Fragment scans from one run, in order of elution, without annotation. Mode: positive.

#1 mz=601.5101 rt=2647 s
203.194, 4;
204.060, 3;
241.223, 3;
269.240, 5;
270.183, 10;
271.245, 6;
313.287, 68;
314.277, 100;
315.280, 77;
369.380, 3;
583.480, 5;
584.537, 4

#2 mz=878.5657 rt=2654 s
269.058, 4;
286.974, 100;
288.184, 6;
366.294, 5;
435.265, 9;
506.553, 5;
575.356, 5;
578.558, 6;
587.472, 6;
597.279, 5;
623.380, 5;
689.892, 6;
815.729, 4;
818.637, 7;
819.790, 19;
820.955, 14;
842.783, 6;
858.938, 4;
860.418, 13;
861.514, 15;
863.443, 9;
869.772, 4

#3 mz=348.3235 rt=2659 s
86.081, 10;
105.084, 12;
109.077, 6;
121.146, 7;
137.026, 12;
147.006, 10;
150.025, 14;
164.165, 10;
174.203, 13;
197.013, 7;
219.046, 21;
230.289, 43;
232.269, 11;
264.236, 31;
267.171, 21;
276.225, 21;
288.902, 36;
306.324, 9;
313.317, 21;
321.365, 21;
330.342, 100;
331.312, 93

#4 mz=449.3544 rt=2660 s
83.053, 8;
85.029, 35;
86.106, 13;
99.053, 11;
100.130, 5;
141.054, 63;
142.066, 40;
143.140, 11;
148.979, 9;
150.055, 6;
151.122, 6;
167.055, 4;
169.086, 3;
288.980, 14;
290.124, 35;
291.188, 46;
307.248, 16;
308.243, 64;
309.234, 100;
329.379, 4;
389.417, 4;
431.434, 47

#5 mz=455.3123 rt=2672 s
96.101, 8;
129.075, 11;
183.131, 20;
188.187, 8;
211.218, 17;
217.079, 8;
231.205, 10;
239.279, 14;
240.133, 12;
267.162, 19;
268.256, 10;
315.231, 26;
329.249, 13;
343.173, 8;
367.398, 11;
395.441, 32;
410.503, 9;
413.462, 10;
419.485, 15;
437.390, 100;
438.407, 36;
446.813, 8

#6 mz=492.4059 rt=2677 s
447.443, 14;
448.365, 100;
475.505, 15

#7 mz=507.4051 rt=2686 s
253.216, 8;
271.095, 6;
272.289, 4;
311.344, 5;
328.331, 5;
329.281, 13;
381.468, 4;
395.200, 6;
404.017, 9;
407.801, 4;
433.668, 7;
447.336, 5;
448.182, 5;
451.390, 5;
461.472, 5;
462.666, 4;
471.546, 13;
475.338, 4;
489.494, 100;
490.367, 9;
491.093, 5;
499.321, 7

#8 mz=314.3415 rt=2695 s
296.326, 100;
297.330, 26

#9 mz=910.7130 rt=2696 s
283.041, 33;
284.032, 23;
284.948, 27;
359.306, 6;
400.426, 7;
575.677, 6;
598.418, 7;
599.411, 7;
605.777, 6;
625.916, 16;
628.656, 13;
647.650, 11;
648.664, 37;
649.695, 70;
650.728, 100;
826.397, 6;
837.811, 8;
851.009, 9;
867.620, 8;
875.490, 8;
892.846, 10;
901.727, 10

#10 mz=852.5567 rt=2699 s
183.973, 79;
324.132, 5;
406.387, 41;
470.351, 4;
552.591, 5;
579.614, 6;
586.517, 5;
607.734, 4;
647.744, 7;
653.627, 31;
667.655, 8;
674.524, 6;
765.545, 100;
767.471, 7;
793.737, 25;
794.606, 5;
798.536, 6;
802.297, 9;
809.740, 16;
816.763, 6;
818.838, 12;
834.590, 32

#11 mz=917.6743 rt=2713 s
469.376, 58;
470.380, 100;
471.348, 53

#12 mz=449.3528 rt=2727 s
136.950, 7;
147.910, 6;
149.023, 100;
150.027, 75;
151.028, 22;
273.271, 6;
289.157, 8;
369.279, 7

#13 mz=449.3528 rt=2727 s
85.052, 39;
86.122, 17;
99.052, 29;
100.043, 16;
141.060, 100;
142.050, 76;
143.034, 20;
148.945, 5;
149.994, 6;
289.001, 33;
290.124, 85;
291.116, 82;
307.196, 16;
308.171, 43;
309.170, 61;
391.441, 3;
431.446, 8

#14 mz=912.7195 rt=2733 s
227.223, 22;
255.209, 26;
286.925, 15;
490.383, 9;
496.270, 13;
551.193, 10;
650.802, 37;
651.766, 27;
652.704, 100;
700.578, 15;
762.720, 10;
767.611, 10;
768.808, 12;
792.712, 18;
814.682, 9;
825.321, 31;
826.520, 10;
827.523, 11;
853.614, 27;
868.679, 12;
894.624, 33;
895.709, 20

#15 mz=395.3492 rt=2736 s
109.103, 6;
123.055, 11;
125.079, 9;
149.066, 11;
151.113, 8;
167.066, 6;
191.104, 5;
205.167, 9;
223.125, 7;
226.013, 6;
233.168, 5;
237.222, 5;
311.243, 6;
319.293, 10;
335.302, 9;
337.286, 10;
339.316, 7;
349.403, 9;
359.444, 26;
377.373, 100;
378.405, 28;
385.935, 5

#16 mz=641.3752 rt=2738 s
95.086, 5;
100.921, 4;
109.101, 5;
113.994, 4;
146.982, 100;
230.929, 5;
283.878, 4;
403.673, 4;
413.206, 5;
495.440, 38;
509.136, 4;
517.425, 15

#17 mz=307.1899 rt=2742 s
71.001, 8;
99.025, 9;
140.980, 23;
148.939, 100;
166.946, 30;
289.194, 20

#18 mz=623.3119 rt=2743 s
267.211, 51;
321.997, 34;
567.390, 6;
604.923, 9;
606.189, 100

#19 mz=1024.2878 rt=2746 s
340.065, 14;
622.279, 4;
650.312, 100;
668.244, 56;
1007.229, 4

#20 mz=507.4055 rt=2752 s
235.114, 3;
252.992, 6;
385.416, 3;
447.449, 8;
448.470, 16;
461.550, 5;
471.521, 5;
489.469, 100;
490.509, 14

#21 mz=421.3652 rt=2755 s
109.058, 3;
123.064, 4;
151.129, 8;
179.201, 8;
225.207, 3;
239.146, 6;
241.224, 4;
271.283, 5;
295.310, 5;
296.714, 4;
322.879, 3;
341.055, 5;
362.099, 4;
363.275, 3;
371.421, 9;
376.429, 21;
377.434, 5;
385.445, 5;
391.229, 3;
393.462, 3;
403.402, 100;
404.451, 18

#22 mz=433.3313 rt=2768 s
85.090, 26;
99.117, 16;
127.027, 40;
141.055, 54;
149.003, 50;
211.046, 6;
275.079, 100;
289.115, 96;
293.197, 25;
307.251, 17;
319.071, 6;
320.981, 19;
322.880, 20;
375.458, 4;
389.425, 4;
415.432, 30;
416.302, 3

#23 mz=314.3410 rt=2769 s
109.084, 5;
254.319, 7;
256.211, 4;
258.291, 7;
272.268, 7;
296.368, 100

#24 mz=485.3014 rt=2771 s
132.981, 5;
240.295, 5;
289.192, 7;
293.226, 7;
301.259, 7;
312.290, 10;
317.237, 6;
321.271, 8;
325.066, 5;
327.383, 5;
341.285, 7;
345.407, 5;
353.239, 8;
400.206, 6;
423.346, 10;
425.438, 20;
429.444, 10;
442.304, 7;
454.199, 10;
466.810, 25;
467.527, 100;
468.552, 42

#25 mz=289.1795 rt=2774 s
106.049, 64;
107.015, 36;
109.088, 32;
125.127, 34;
141.117, 67;
154.165, 26;
159.162, 24;
163.080, 58;
165.056, 24;
176.989, 41;
181.224, 30;
191.236, 28;
200.936, 39;
202.193, 24;
211.224, 29;
215.208, 38;
227.259, 54;
245.189, 45;
253.168, 100;
273.236, 33;
279.734, 83;
280.701, 76

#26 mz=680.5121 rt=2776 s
184.073, 100;
185.077, 28;
186.078, 13;
680.512, 3

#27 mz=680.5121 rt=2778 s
183.996, 100;
185.062, 43;
186.008, 15;
662.657, 4;
663.617, 5

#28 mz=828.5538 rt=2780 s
183.994, 100;
629.713, 8;
659.617, 3;
741.598, 38;
768.666, 6;
769.626, 7;
810.670, 19;
811.667, 7

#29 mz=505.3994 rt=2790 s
175.076, 3;
179.106, 4;
207.266, 4;
211.196, 7;
265.260, 9;
281.040, 3;
307.189, 7;
343.135, 9;
363.130, 10;
365.409, 5;
376.285, 7;
420.707, 5;
443.070, 5;
445.530, 22;
459.275, 5;
460.490, 4;
461.370, 3;
462.031, 3;
473.496, 5;
487.578, 100;
488.417, 35;
497.473, 14

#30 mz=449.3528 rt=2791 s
84.997, 30;
86.074, 13;
99.028, 21;
100.101, 12;
141.060, 77;
142.081, 65;
143.096, 18;
148.937, 6;
149.927, 5;
289.268, 45;
290.206, 96;
291.141, 100;
307.250, 5;
308.213, 18;
309.193, 21;
431.444, 9

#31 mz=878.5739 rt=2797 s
184.073, 16;
463.221, 5;
791.458, 17;
793.495, 100

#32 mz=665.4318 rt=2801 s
102.034, 4;
108.868, 5;
141.180, 4;
146.981, 7;
149.061, 5;
184.073, 5;
217.018, 6;
278.074, 3;
415.053, 4;
479.236, 13;
497.244, 29;
520.956, 4;
521.119, 4;
535.297, 42;
541.266, 4;
541.477, 40;
548.786, 4;
553.303, 17;
591.360, 62;
647.422, 100;
652.107, 5

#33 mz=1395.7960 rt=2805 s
550.232, 6;
552.266, 5;
696.273, 23;
722.598, 6;
884.665, 18;
1233.860, 8;
1249.739, 100;
1250.780, 15

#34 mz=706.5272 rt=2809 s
184.073, 100;
185.077, 23;
186.078, 10

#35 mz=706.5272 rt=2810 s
184.009, 100;
184.996, 28;
186.000, 11

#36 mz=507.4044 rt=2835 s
224.924, 7;
235.203, 3;
253.108, 8;
447.398, 9;
448.427, 6;
450.148, 4;
462.501, 48;
471.510, 6;
475.482, 4;
489.521, 100;
490.427, 13

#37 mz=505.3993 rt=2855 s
164.947, 8;
235.198, 6;
332.134, 18;
349.021, 7;
388.256, 9;
393.255, 13;
396.403, 11;
407.349, 32;
431.383, 19;
435.285, 6;
441.695, 6;
445.737, 6;
447.504, 17;
458.865, 5;
460.374, 12;
461.375, 7;
469.553, 25;
487.499, 100;
488.476, 29;
489.222, 7;
497.199, 29;
499.827, 15

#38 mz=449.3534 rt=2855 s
85.025, 23;
86.003, 11;
99.007, 19;
100.092, 12;
141.004, 71;
142.042, 58;
143.104, 16;
148.937, 27;
149.910, 21;
150.965, 9;
166.946, 8;
167.986, 5;
168.998, 3;
289.144, 40;
290.115, 100;
291.111, 98;
307.171, 10;
308.169, 33;
309.136, 39;
337.196, 5;
431.422, 14

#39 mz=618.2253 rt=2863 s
260.284, 10;
264.080, 10;
293.280, 9;
378.368, 8;
383.231, 8;
419.345, 8;
500.442, 8;
501.530, 8;
504.499, 9;
525.446, 9;
541.637, 12;
557.643, 18;
558.487, 12;
560.620, 25;
576.438, 19;
581.805, 17;
582.757, 11;
583.565, 13;
599.588, 68;
600.630, 100;
601.268, 50;
610.128, 15

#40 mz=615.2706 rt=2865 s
239.135, 24;
240.118, 6;
241.222, 10;
327.228, 45;
328.277, 37;
329.369, 8;
340.056, 6;
341.046, 6;
341.990, 14;
596.820, 9;
598.149, 100

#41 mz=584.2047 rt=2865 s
237.079, 100;
238.080, 30;
239.076, 56;
311.098, 6;
313.095, 6

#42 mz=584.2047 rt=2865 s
237.029, 19;
238.043, 7;
239.034, 13;
313.158, 3;
373.098, 4;
535.126, 100

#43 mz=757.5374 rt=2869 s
100.861, 5;
155.011, 50;
184.073, 100;
185.077, 31;
186.077, 10;
195.142, 5;
219.216, 5;
224.894, 5;
265.253, 8;
299.361, 6;
339.289, 69;
348.364, 5;
431.040, 7;
457.887, 6;
463.326, 5;
544.899, 6;
586.988, 6;
674.436, 7;
722.858, 6;
745.138, 6

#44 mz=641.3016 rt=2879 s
181.064, 11;
221.115, 17;
328.236, 9;
329.218, 10;
353.383, 25;
354.424, 24;
379.282, 11;
413.341, 12;
483.333, 9;
498.738, 9;
527.377, 11;
542.574, 10;
565.544, 11;
579.481, 9;
581.659, 9;
583.588, 18;
585.577, 53;
588.584, 10;
605.522, 15;
622.591, 22;
623.642, 100;
624.725, 19

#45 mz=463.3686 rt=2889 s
85.119, 50;
98.979, 58;
100.065, 34;
141.105, 67;
142.072, 68;
155.116, 53;
156.066, 47;
165.047, 23;
193.038, 27;
289.202, 36;
290.158, 100;
291.162, 74;
295.203, 29;
304.258, 45;
305.232, 72;
308.242, 37;
309.243, 73;
322.327, 23;
323.318, 42;
351.165, 59;
445.496, 99;
446.371, 30

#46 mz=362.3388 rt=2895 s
99.102, 6;
107.089, 8;
109.067, 14;
109.985, 7;
121.107, 6;
131.114, 6;
138.109, 10;
148.162, 6;
151.114, 8;
158.184, 9;
163.098, 12;
164.119, 11;
200.157, 21;
204.080, 15;
264.248, 6;
274.233, 10;
302.239, 24;
305.066, 16;
307.149, 16;
316.354, 6;
344.314, 100;
345.299, 67

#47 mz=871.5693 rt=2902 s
171.856, 7;
184.073, 13;
204.824, 6;
261.036, 13;
269.224, 8;
283.019, 100;
287.235, 6;
294.919, 5;
295.242, 11;
313.252, 12;
313.275, 7;
343.264, 11;
347.749, 7;
369.280, 12;
505.227, 14;
515.804, 6;
589.521, 24;
611.541, 81;
664.117, 6;
691.805, 5;
787.136, 6;
834.869, 6

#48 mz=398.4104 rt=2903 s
107.865, 85;
109.102, 86;
110.021, 95;
145.092, 79;
187.095, 88;
231.114, 80;
271.759, 90;
294.987, 80;
300.351, 89;
345.046, 100

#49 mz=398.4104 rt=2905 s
147.123, 6;
199.044, 16;
203.127, 4;
284.262, 12;
286.166, 5;
298.984, 100;
300.010, 5;
312.337, 4;
328.352, 14;
335.182, 5;
337.716, 8;
339.418, 6;
340.306, 8;
342.896, 5;
354.709, 11;
356.208, 4;
363.439, 6;
366.372, 17;
368.424, 5;
370.197, 25;
380.422, 83;
381.359, 44

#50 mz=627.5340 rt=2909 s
131.006, 17;
145.073, 18;
159.055, 23;
161.120, 14;
171.141, 25;
175.066, 17;
185.080, 16;
187.126, 14;
201.082, 23;
203.074, 34;
215.115, 23;
239.278, 22;
297.213, 22;
313.352, 64;
315.193, 18;
339.272, 42;
341.260, 13;
345.314, 16;
371.294, 100;
553.571, 21;
609.600, 26;
627.540, 98

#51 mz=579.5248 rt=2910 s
123.005, 6;
134.995, 9;
137.087, 8;
149.095, 9;
151.041, 8;
163.041, 5;
165.145, 9;
222.249, 6;
239.211, 44;
240.193, 40;
247.192, 22;
248.221, 23;
265.236, 82;
266.215, 100;
267.311, 15;
321.264, 24;
322.300, 31;
323.256, 7;
504.558, 26;
505.546, 7;
522.596, 6;
561.576, 6

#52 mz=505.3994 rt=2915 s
221.157, 4;
267.335, 4;
295.333, 3;
319.103, 5;
339.418, 3;
363.391, 5;
392.421, 4;
405.418, 4;
417.357, 5;
418.484, 4;
443.481, 7;
445.500, 9;
446.435, 5;
447.354, 11;
448.372, 14;
449.327, 50;
459.450, 5;
460.392, 4;
469.485, 7;
487.556, 100;
488.407, 21;
496.983, 26

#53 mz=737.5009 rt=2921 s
184.074, 100;
185.077, 14;
197.019, 6;
205.136, 4;
247.080, 4;
248.743, 4;
296.137, 7;
303.987, 5;
530.658, 7;
675.838, 5

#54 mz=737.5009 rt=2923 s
184.109, 78;
185.106, 10;
292.276, 9;
498.490, 12;
515.512, 11;
552.752, 10;
595.510, 11;
596.707, 100;
605.692, 10;
613.704, 13;
619.558, 8;
639.687, 91;
650.477, 9;
659.511, 9;
661.622, 14;
677.727, 10;
678.689, 34;
679.713, 41;
701.852, 15;
719.028, 20;
719.695, 63;
720.934, 31

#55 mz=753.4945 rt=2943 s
125.000, 4;
146.982, 94;
184.073, 100;
185.077, 9;
332.846, 3;
547.471, 13;
548.475, 13;
569.456, 13;
570.457, 12

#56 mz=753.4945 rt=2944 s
184.020, 6;
569.539, 5;
570.546, 14;
612.727, 4;
693.487, 24;
694.515, 100;
695.480, 4

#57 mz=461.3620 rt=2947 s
83.087, 6;
85.056, 32;
99.019, 38;
113.042, 10;
141.035, 63;
148.965, 12;
155.064, 64;
289.088, 100;
303.111, 78;
307.147, 34;
321.167, 29

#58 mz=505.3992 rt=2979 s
253.120, 4;
264.210, 5;
280.238, 3;
283.155, 5;
305.280, 5;
371.197, 5;
391.462, 4;
393.345, 3;
417.416, 4;
421.440, 6;
431.496, 5;
445.385, 6;
447.535, 5;
449.367, 5;
459.521, 9;
461.512, 5;
469.570, 15;
477.516, 4;
487.486, 100;
488.576, 17;
489.208, 9;
496.987, 21

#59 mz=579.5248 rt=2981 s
123.022, 8;
135.006, 12;
136.032, 6;
137.072, 11;
149.074, 11;
151.084, 13;
163.091, 9;
165.085, 10;
237.213, 9;
238.229, 8;
239.225, 52;
240.221, 40;
247.245, 24;
248.238, 19;
265.250, 93;
266.244, 100;
267.245, 14;
304.288, 6;
321.314, 33;
322.318, 44;
504.580, 29;
505.618, 9

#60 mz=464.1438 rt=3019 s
149.045, 33;
150.044, 6;
162.050, 5;
199.964, 4;
215.766, 5;
243.970, 5;
317.714, 4;
341.016, 23;
342.018, 23;
343.016, 100;
359.028, 12;
360.027, 16;
361.026, 84;
361.280, 5;
396.785, 5;
431.086, 27

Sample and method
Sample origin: Homo sapiens
MS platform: LTQ Orbitrap Velos
Preparation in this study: MPLEx chloroform/methanol extraction; lipid (organic) phase dried and analysed by LC-MS/MS in positive mode on an LTQ Orbitrap Velos.
Study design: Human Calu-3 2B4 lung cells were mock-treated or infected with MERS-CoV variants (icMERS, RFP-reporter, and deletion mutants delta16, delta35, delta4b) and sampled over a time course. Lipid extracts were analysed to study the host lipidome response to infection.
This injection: time: 0 hours; material: Calu-3 2B4 cells; method: lipidomics, positive mode; treatment: MERS-CoV delta4b mutant infection
Project: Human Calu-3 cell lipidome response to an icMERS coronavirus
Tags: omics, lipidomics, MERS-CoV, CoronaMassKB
